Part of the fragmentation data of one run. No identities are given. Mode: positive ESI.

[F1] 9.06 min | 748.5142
strong (>30%): 748.5162
medium (5-30%): 745.1719
weak (<5%): 746.5426 746.1797 746.0430 745.5629 745.5223 744.8451 727.9774 679.4601 442.2344 429.2810 428.7895 409.2197 374.2411 371.2348 355.0341 352.8043 340.9651 326.8954 243.9518 234.1821 226.9471 216.9249 195.8014 158.9636 156.9061 87.0510

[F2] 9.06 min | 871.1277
strong (>30%): 871.1233 737.5062 594.2764 593.2774 563.3807 533.2490 505.3344 226.9500 99.0806
medium (5-30%): 862.6323 796.5473 795.5411 738.5105 732.6422 679.4691 621.4264 566.8834 445.2752 430.9122 389.2512 371.2355 362.9156 264.1824 216.9232 175.1330 157.1253 157.1065 117.0890

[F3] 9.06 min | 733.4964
strong (>30%): 733.4937
medium (5-30%): 731.5089 731.0181 711.4731 710.9899 710.4877 698.8132 544.3466 430.9064 362.9228 226.9522 158.9630 157.1196
weak (<5%): 731.9874 721.2885 698.4528 525.3250 393.2054 343.2161 341.7184 293.2021 285.8166 268.9574 205.0862 190.0359 184.8836 115.0742 81.0309

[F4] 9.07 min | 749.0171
strong (>30%): 749.0193
medium (5-30%): 747.4926 746.5419 746.1545 746.0417 745.5278 745.1755 727.9955 316.2084 226.9516
weak (<5%): 747.3586 745.8768 745.7957 743.0604 734.0011 546.7827 438.2036 399.2421 380.9492 346.7994 338.1216 322.8702 294.9324 287.1225 239.0035 175.1321 157.1239 90.9768

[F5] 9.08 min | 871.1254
strong (>30%): 871.1270 621.4291 563.3802 505.3364 226.9525
medium (5-30%): 867.5740 862.6115 853.5960 795.5501 737.5057 679.4593 678.4428 619.3998 594.2684 593.2729 561.3655 559.5162 534.2559 533.2563 503.3165 447.2946 389.2503 362.9227 273.1859 213.1088 186.1268 157.1241 117.0915

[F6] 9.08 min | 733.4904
strong (>30%): 733.4915
medium (5-30%): 731.0146 710.9900 698.9553 681.4670 430.9139 226.9497
weak (<5%): 731.5110 729.4952 715.4932 711.4924 710.4742 700.1531 682.4638 679.7934 568.0515 388.8509 362.9272 313.1995 310.8328 293.0270 191.0473 184.8892 158.9594 158.1279 157.1165 128.9885 99.0790

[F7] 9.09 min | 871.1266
strong (>30%): 871.1241
medium (5-30%): 863.1125 853.5858 795.5515 737.5099 735.4880 680.4701 679.4601 661.4570 621.4227 619.3955 593.2670 563.3694 545.3679 533.2567 505.3359 447.2962 430.9203 389.2528 244.1635 233.1787 226.9490 215.1470 175.1324 158.9644 117.0916 115.0766 81.0308

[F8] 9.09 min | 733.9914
strong (>30%): 733.9913
medium (5-30%): 732.0170 731.0181 710.4642 430.9211 226.9515 206.1400 158.9643 157.1207
weak (<5%): 731.5176 731.4553 731.2462 730.7680 690.8571 689.4603 663.0653 618.7349 430.8957 421.2450 362.9278 322.7227 316.1999 294.9328 284.7827 235.1637 232.9412 216.9179 99.0826

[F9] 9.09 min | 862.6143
strong (>30%): 859.5905 859.0804 858.5727 331.2303 273.1841 215.1425 175.1328 117.0906
medium (5-30%): 860.0925 853.5919 841.9117 796.5729 796.5465 737.4995 735.4836 621.4162 563.3756 505.3392 389.2580 360.2529 331.7372 302.2087 291.2240 274.1808 244.1687 233.1734 226.9541 186.1218

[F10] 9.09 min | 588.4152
strong (>30%): 564.3801 563.3748 505.3344 447.2884 389.2553 331.2220 331.2117 267.1753 248.1655 247.8270 233.1730 228.8168 226.9467 215.1465 186.1216 157.1004 117.0909 90.9765 81.0326

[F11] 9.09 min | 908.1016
strong (>30%): 875.1110 874.6080 874.1074 873.6049
medium (5-30%): 874.5490 873.1028 872.6058 101.0704
weak (<5%): 875.6042 874.0065 871.5921 226.9623

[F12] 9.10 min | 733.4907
strong (>30%): 733.4921
medium (5-30%): 731.5063 731.0018 710.4868 226.9505
weak (<5%): 730.4354 730.0049 710.9887 710.7817 698.4378 689.4329 681.4729 676.7946 662.7671 656.8417 574.3899 430.9180 400.2625 362.9245 342.8768 337.1211 302.2087 293.2002 175.1329 158.9632 121.0984 99.0831 81.0286

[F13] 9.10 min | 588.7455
strong (>30%): 563.3832 545.3663 505.3391 496.3253 467.8109 447.2892 438.7863 438.2968 389.2487 387.2376 380.2398 364.2566 305.8700 302.2093 273.1853 247.8270 186.1264 175.1313 157.1206 117.0879 99.0824

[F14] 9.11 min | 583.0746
strong (>30%): 580.7166 580.3828 580.0502 545.8818 467.8136 467.3124 447.2915 438.2913 409.2668 389.2516 380.2421 273.1812 247.8302 244.1633 117.0905 99.0774 81.0309
medium (5-30%): 445.2784 401.2690 331.2040 302.2093 267.1791 248.1574 227.8096 226.9450 206.1376 186.1229 157.1219

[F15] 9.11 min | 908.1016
strong (>30%): 874.6069 874.1044 873.6057
medium (5-30%): 908.0999 875.6042 875.1060 873.0881 872.5913 226.9491
weak (<5%): 905.6386 876.1237 873.7408 845.0787 117.0930

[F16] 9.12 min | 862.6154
strong (>30%): 859.5838 859.0832 858.5822 302.2073 273.1900 175.1324 117.0901
medium (5-30%): 860.0913 853.5839 795.5386 737.5012 679.4641 621.4130 563.3745 505.3400 447.2910 389.2562 331.2274 302.7091 244.1656 233.1746 226.9496 215.1427 206.1350 186.1252 157.1195 115.0757 99.0801

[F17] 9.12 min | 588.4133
strong (>30%): 563.3746 554.3689 505.3309 467.8204 467.3159 447.2887 445.2857 438.7926 409.2704 389.2502 331.2208 306.2053 305.8818 267.1772 247.8240 244.1654 216.9221 186.1229 184.8923 117.0906 81.0304

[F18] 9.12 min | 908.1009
strong (>30%): 874.6086 874.1043 873.6053
medium (5-30%): 875.6146 875.1093 873.1033 872.5896 226.9514
weak (<5%): 908.1107 873.9976 873.5270

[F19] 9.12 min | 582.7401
strong (>30%): 580.7201 580.3843 580.0544 579.4007 447.2883 371.2435 351.2276 267.1765 247.8291 244.1627 215.1499 99.0799 81.0308
medium (5-30%): 563.3777 496.8582 496.3209 487.3262 467.3004 458.3022 438.2907 409.2654 390.2552 389.2523 380.7478 302.2029 273.1765 186.1249 117.0899

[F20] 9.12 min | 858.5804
strong (>30%): 858.5806
medium (5-30%): 856.5918 835.5786 796.5540 679.4539 621.4204 563.3782 505.3333 389.2672 244.1638 226.9513 175.1336 117.0907 115.0746
weak (<5%): 856.1083 855.5940 853.5726 795.5368 737.5052 680.4620 622.4100 619.4108 447.2957 331.2160 273.1831 233.1749 215.1445 101.0981

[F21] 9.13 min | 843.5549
strong (>30%): 843.5589
medium (5-30%): 841.9095 841.5781 841.0819 821.0505 820.5590 87.0434
weak (<5%): 842.0294 841.8168 841.2317 841.0187 840.9070 840.5469 839.9422 839.5835 823.2299 822.5651 822.2272 822.0632 821.9019 821.5598 814.5495 791.5391 371.2410 346.7797 244.1662 226.9493 99.0797

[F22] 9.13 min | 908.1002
strong (>30%): 874.6033 874.1060 873.6031
medium (5-30%): 875.6114 875.1086 872.5941
weak (<5%): 908.0919 874.0226 873.0997 226.9498 101.0692

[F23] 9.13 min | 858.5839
strong (>30%): 858.5814
medium (5-30%): 856.6091 853.5878 836.0764 835.5792 795.5476 737.5020 679.4565 621.4259 563.3691 447.2942 389.2489 302.2085 273.1858 186.1225 175.1309 157.1211 117.0906
weak (<5%): 856.1241 855.6741 854.6025 836.5795 581.3804 506.3463 445.2817 331.2248 244.1650 81.0308

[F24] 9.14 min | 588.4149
strong (>30%): 563.3755 505.3370 467.3075 447.2940 409.2632 389.2509 267.1797 248.1623 247.8346 244.1636 186.1205 117.0889 81.0319
medium (5-30%): 445.2814 409.7616 273.1841 226.9526 215.1427 101.0966

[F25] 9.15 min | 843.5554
strong (>30%): 843.5561
medium (5-30%): 841.9160 841.5822 841.0767 821.0574
weak (<5%): 841.7478 841.2410 840.8984 840.6113 840.2750 839.5825 823.5458 822.2544 822.0526 821.5557 820.5536 814.5439 798.5500 792.0388 791.5278 362.9277 345.2308 299.1433 226.9515 203.1306 200.1207 117.0906 87.0433

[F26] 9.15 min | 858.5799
strong (>30%): 858.5827
medium (5-30%): 856.0977 836.0721 835.5836 737.5073 621.4277 563.3749 389.2575 273.1871 244.1645 233.1732 117.0903
weak (<5%): 856.6115 853.5889 836.5760 795.5359 679.4566 505.3358 447.2916 331.2215 226.9519 215.1441 206.1372 184.8916 175.1336 115.0744 101.0954 99.0793

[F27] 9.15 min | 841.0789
strong (>30%): 841.0849 837.5801 837.0661 822.0604 821.5650 821.0532 820.5455 87.0435
medium (5-30%): 838.5551 837.9590 836.5651 806.5712 797.5618 792.5404 792.0299 791.5233 763.5245 762.5184 650.4340 612.4300 573.7387 226.9511 203.1252 184.8902 158.9653 145.0868 117.0909

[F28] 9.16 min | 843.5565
strong (>30%): 843.5574
medium (5-30%): 841.9142 841.5810 841.0847 821.0570 820.5530
weak (<5%): 841.2373 841.1626 841.0161 840.9021 840.6047 840.2592 839.9351 822.5719 822.2379 822.0706 821.5499 798.0522 476.2977 414.2417 371.2432 226.9514 203.1306 200.1198 175.9566 117.0920 99.0802 87.0436

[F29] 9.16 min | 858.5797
strong (>30%): 858.5805
medium (5-30%): 856.6071 836.5820 836.0734 835.5833 737.5006 679.4619 505.3393 447.2928 273.1854 215.1456 175.1322 117.0887 81.0314
weak (<5%): 856.1039 854.5859 853.5883 795.5513 621.4198 619.4074 563.3737 389.2694 302.2041 244.1652 186.1262 184.8909 115.0740 99.0794

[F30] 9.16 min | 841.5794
strong (>30%): 841.5762 821.5521 821.0587 820.5515
medium (5-30%): 839.5990 839.1125 838.5820 838.0565 837.5701 825.8739 822.5649 822.0522 792.5322 792.0486 791.5276 566.8883 430.9166 117.0929 87.0441
weak (<5%): 798.5654 798.0578 797.5617 584.3834 555.0616 415.7596 241.1084 226.9455 81.0331

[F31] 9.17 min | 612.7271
strong (>30%): 609.7446 591.0789 590.7338 590.3986 590.0638
medium (5-30%): 610.9208 610.4214 610.0869 609.4045 609.3549 609.2798 596.3656 591.4058 590.1362 589.7292 589.6827 589.3769 582.3890 536.7338 502.0287 444.9903 404.8789 337.1065 299.8650 226.9489 184.8895 183.9912 146.9116

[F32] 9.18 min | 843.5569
strong (>30%): 843.5557
medium (5-30%): 841.9147 841.5797 841.0831 820.5555
weak (<5%): 841.6895 841.2433 840.8987 840.2526 839.9368 822.9026 822.5661 822.2240 822.0590 821.5584 821.0631 798.0530 797.5491 792.0432 791.5351 649.4260 341.1904 241.1000 229.1420 226.9492 203.1336 87.0437 81.0319

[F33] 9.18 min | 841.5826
strong (>30%): 841.5826 821.0530 820.5553 87.0431
medium (5-30%): 839.8494 838.5934 825.8847 822.5580 821.5624 808.0702 797.5898 797.5475 792.5309 792.0269 791.5533 791.5164 539.4010 255.1596 226.9518 216.9240 206.1394 203.1287 200.1181 186.1255 184.8871 145.0839 115.0732 88.0477

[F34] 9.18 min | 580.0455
strong (>30%): 580.0424 447.2941 389.2472 175.1319 117.0888
medium (5-30%): 565.7159 561.3635 525.3403 505.3288 475.2874 467.8130 467.3103 438.2851 410.7708 380.7386 379.7438 351.2296 342.7200 302.2073 273.1753 267.8418 243.9394 226.9482 186.1254 184.8902 158.9648 137.1122 81.0315

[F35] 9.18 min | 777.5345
strong (>30%): 777.5318
medium (5-30%): 775.5789 775.4848 775.2735 775.0417 773.8622 773.4762 760.7023 756.5201 738.5105 737.0420 706.6171 632.4507 600.8715 503.9767 466.3324 448.8474 285.8526 282.9793 268.9600 255.1546 230.0351 226.9608 216.9217 200.9563 198.0534 158.9652 115.0897

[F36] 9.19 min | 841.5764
strong (>30%): 841.5823 820.5482
medium (5-30%): 839.9408 839.5936 837.5383 822.5717 821.5529 821.0555 791.5416 226.9475 87.0416
weak (<5%): 837.3229 828.7873 822.9022 822.0549 814.5251 798.0660 798.0210 792.0413 763.4933 566.8849 284.8115 203.1314 158.9639

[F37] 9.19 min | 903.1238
strong (>30%): 903.1188 874.0975 873.6058 226.9516
medium (5-30%): 901.6191 900.7024 900.6379 900.2739 899.9460 899.6005 898.9363 880.6194 875.1107 874.6057 873.5062 873.2528 873.1014 872.5938 871.5271 858.9420 815.5496 588.5542 587.5631 430.9154 420.7898 362.9401 344.7907 158.9649

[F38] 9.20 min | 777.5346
strong (>30%): 777.5305
medium (5-30%): 775.5590 775.4286 774.6534 773.5925 295.8489 200.9512 158.9645 90.9743
weak (<5%): 775.0596 766.5039 763.6805 757.5225 732.9914 698.4481 517.2679 505.8808 404.9285 385.2542 362.9318 267.1670 245.1084 244.8452 235.1612 229.1404 206.9285 175.9539 157.1213

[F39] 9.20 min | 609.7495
strong (>30%): 609.7464
medium (5-30%): 590.7371 590.4014 590.0634 226.9484 200.9492 184.8886 90.9755
weak (<5%): 606.6915 606.4511 606.1937 592.0457 591.0835 588.3871 548.9117 475.1523 267.8501 255.1573 235.1725 233.1771 186.1302 158.9636 157.0992 101.0927

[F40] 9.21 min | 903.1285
strong (>30%): 903.1270 873.6080
medium (5-30%): 901.6127 900.6572 874.6114 874.1080 430.9143 362.9277 226.9499
weak (<5%): 901.4741 901.1532 900.9899 900.1569 899.9677 899.2635 880.9305 880.6291 875.1298 874.2751 795.5234 588.5581 587.5453 561.3655 505.3569 375.1009 352.8049 184.8909 99.0825

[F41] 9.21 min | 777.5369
strong (>30%): 777.5372
medium (5-30%): 226.9479 184.8903
weak (<5%): 776.0333 775.6478 775.5621 775.5126 775.0873 765.0286 763.9190 748.5013 711.2040 688.0672 608.8723 588.3642 585.3962 543.3422 503.8219 472.9163 375.9610 206.1330 200.9496 162.9987 158.9639 146.8383 132.9873 97.0927 87.0447

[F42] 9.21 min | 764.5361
strong (>30%): 763.0157 762.5109
medium (5-30%): 762.9360 762.8679 762.4460 762.1832 761.8410 739.9844 727.9760 727.4843 719.0087 692.8361 660.8424 612.4171 603.4202 488.7907 387.2330 380.7538 380.2429 362.9269 355.2528 313.1877 240.1726 226.9501 216.9218 158.9654 101.0697 81.0307

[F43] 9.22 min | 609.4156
strong (>30%): 609.4158
medium (5-30%): 590.0684
weak (<5%): 606.3936 598.0872 590.7123 590.3932 445.2791 389.2515 337.1098 336.9292 273.1889 271.1996 248.1638 216.9200 215.1501 201.0299 200.9602 186.1238 184.8874 161.0250 117.0908

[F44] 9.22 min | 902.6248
strong (>30%): 902.6251
medium (5-30%): 900.1509 874.1157 873.6031 226.9496
weak (<5%): 900.6539 900.2822 899.9442 899.6291 899.5971 899.2831 899.1257 898.9282 880.5926 880.2747 874.6119 872.5873 859.0994 737.4944 587.5562 530.8523 447.2920 430.9046 242.8429 216.9200 200.8626 184.8918 158.9719

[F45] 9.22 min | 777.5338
strong (>30%): 777.5330
medium (5-30%): 775.5574 226.9520
weak (<5%): 775.4845 775.3511 775.0529 774.5530 774.4484 738.2854 725.1447 700.4841 666.4397 645.2139 615.6813 585.3882 475.2477 472.8943 371.2344 365.8934 352.9008 302.9546 216.9337 215.1423 200.9577 184.8898 157.1231 99.0810 87.0453

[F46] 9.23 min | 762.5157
strong (>30%): 762.5128
medium (5-30%): 760.8693 760.0374 756.8542 739.5281 438.2874 226.9466 101.0717
weak (<5%): 760.5422 757.7245 757.2051 743.2414 740.5080 710.4770 661.4529 612.4243 583.4150 564.3792 556.7669 388.8896 298.2131 184.8899 157.1259 139.0756 101.1016

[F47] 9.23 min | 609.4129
strong (>30%): 609.4156
weak (<5%): 607.7548 606.4214 602.4171 590.7420 590.3956 590.0630 438.7886 409.2690 337.1031 313.1964 305.8935 247.8241 244.1605 215.1416 186.1226 175.1326 117.0911 87.0436 81.0312

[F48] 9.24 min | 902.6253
strong (>30%): 902.6260
medium (5-30%): 900.6381 874.1041
weak (<5%): 900.2621 900.1552 899.9578 899.7350 899.6290 899.1487 892.0714 874.6132 873.5994 869.2062 842.5787 841.9090 815.5386 588.5551 587.5458 447.2906 430.9140 418.9637 387.2300 252.8745 226.9502 157.1230 117.0870 99.0794 87.0413

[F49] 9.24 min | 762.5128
strong (>30%): 762.5142
medium (5-30%): 760.5459 760.0449 226.9507 101.0692
weak (<5%): 759.9035 758.8370 758.5254 749.4316 739.9840 739.5072 733.9947 727.4828 710.5061 671.2422 669.7718 640.3853 560.8922 496.3348 363.9047 302.2090 206.1360 186.1271 184.8886 117.0907 99.0803 81.0323

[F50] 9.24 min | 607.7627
strong (>30%): 605.4193 605.3758 604.4152 590.5235 561.3507 523.1717 467.3093 444.7373 404.9116 389.2477 387.2238 336.9300 271.1578 244.1610 200.9505 117.0938 99.0741

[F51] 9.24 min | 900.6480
strong (>30%): 900.6448 880.6157 873.6089 226.9588
medium (5-30%): 899.0349 898.9492 897.9470 880.2673 853.5990 842.5997 841.9095 815.0499 737.5187 736.4852 734.5512 730.7095 679.4657 621.4263 587.5518 505.3411 445.2749 430.9125 362.9223 284.8087 271.1547 233.1750 158.9672 117.0925

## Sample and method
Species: Homo sapiens
Acquired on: maXis
Preparation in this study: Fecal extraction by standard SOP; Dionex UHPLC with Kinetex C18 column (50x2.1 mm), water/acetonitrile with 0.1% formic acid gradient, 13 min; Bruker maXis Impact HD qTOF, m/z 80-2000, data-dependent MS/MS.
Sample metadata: material: feces
Study: Danone fermentation study
Keywords: fecal, fermentation, fermented foods
MassIVE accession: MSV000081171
